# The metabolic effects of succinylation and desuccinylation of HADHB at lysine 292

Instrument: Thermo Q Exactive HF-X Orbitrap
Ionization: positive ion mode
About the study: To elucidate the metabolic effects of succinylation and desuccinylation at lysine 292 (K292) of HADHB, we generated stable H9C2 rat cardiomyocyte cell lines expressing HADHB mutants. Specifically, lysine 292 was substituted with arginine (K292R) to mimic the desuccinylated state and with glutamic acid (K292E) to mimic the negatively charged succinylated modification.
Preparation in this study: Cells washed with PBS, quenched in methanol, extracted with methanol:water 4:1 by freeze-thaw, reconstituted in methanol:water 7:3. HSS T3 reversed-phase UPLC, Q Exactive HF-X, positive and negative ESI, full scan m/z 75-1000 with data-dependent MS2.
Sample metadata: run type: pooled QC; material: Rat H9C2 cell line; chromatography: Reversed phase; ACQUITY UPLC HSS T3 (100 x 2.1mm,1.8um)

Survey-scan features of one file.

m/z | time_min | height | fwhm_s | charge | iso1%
195.1380 | 1.34 | 9.0e5 | 5 | - | -
280.1628 | 1.36 | 3.6e6 | 121 | - | -
314.0917 | 1.36 | 2.0e6 | 4 | - | -
96.0453 | 1.36 | 1.5e6 | 16 | - | -
82.0658 | 1.36 | 1.5e6 | 11 | - | -
150.0775 | 1.36 | 1.4e6 | 3 | - | -
122.0605 | 1.36 | 1.4e6 | 28 | - | -
214.0246 | 1.36 | 1.3e6 | 5 | - | -
225.1180 | 1.36 | 1.2e6 | 4 | - | -
192.7888 | 1.37 | 7.3e6 | 5 | 3 | 45
208.1123 | 1.37 | 5.3e6 | 6 | 1 | 23
271.0924 | 1.37 | 5.0e6 | 4 | - | -
288.6787 | 1.37 | 3.0e6 | 4 | - | -
519.1417 | 1.37 | 1.8e6 | 8 | - | -
381.2141 | 1.37 | 1.8e6 | 5 | - | -
137.0962 | 1.37 | 9.9e5 | 19 | - | -
203.0815 | 1.38 | 3.9e6 | 7 | - | -
300.6764 | 1.38 | 3.7e6 | 5 | 2 | 34
452.2516 | 1.38 | 2.8e6 | 4 | - | -
134.0450 | 1.38 | 2.0e6 | 32 | - | -
103.0585 | 1.38 | 1.6e6 | 25 | - | -
130.0326 | 1.38 | 1.2e6 | 5 | - | -
200.7658 | 1.38 | 1.1e6 | 22 | - | -
621.9386 | 1.38 | 9.4e5 | 7 | - | -
112.8962 | 1.38 | 9.2e5 | 15 | - | -
144.1020 | 1.38 | 9.0e5 | 15 | - | -
189.1235 | 1.39 | 5.1e6 | 7 | - | -
178.0339 | 1.39 | 1.6e6 | 7 | - | -
174.9535 | 1.39 | 1.2e6 | 26 | - | -
233.1160 | 1.39 | 1.1e6 | 10 | - | -
198.0196 | 1.39 | 1.1e6 | 7 | - | -
253.1183 | 1.39 | 1.0e6 | 7 | - | -
109.5220 | 1.39 | 9.3e5 | 24 | - | -
234.1335 | 1.39 | 8.4e5 | 7 | - | -
447.3461 | 1.39 | 7.7e5 | 10 | - | -
217.1552 | 1.41 | 2.1e6 | 11 | - | -
163.0614 | 1.41 | 8.3e5 | 8 | - | -
95.0691 | 1.41 | 7.2e5 | 8 | - | -
234.9568 | 1.42 | 3.6e6 | 31 | - | -
172.9568 | 1.42 | 3.5e6 | 30 | - | -
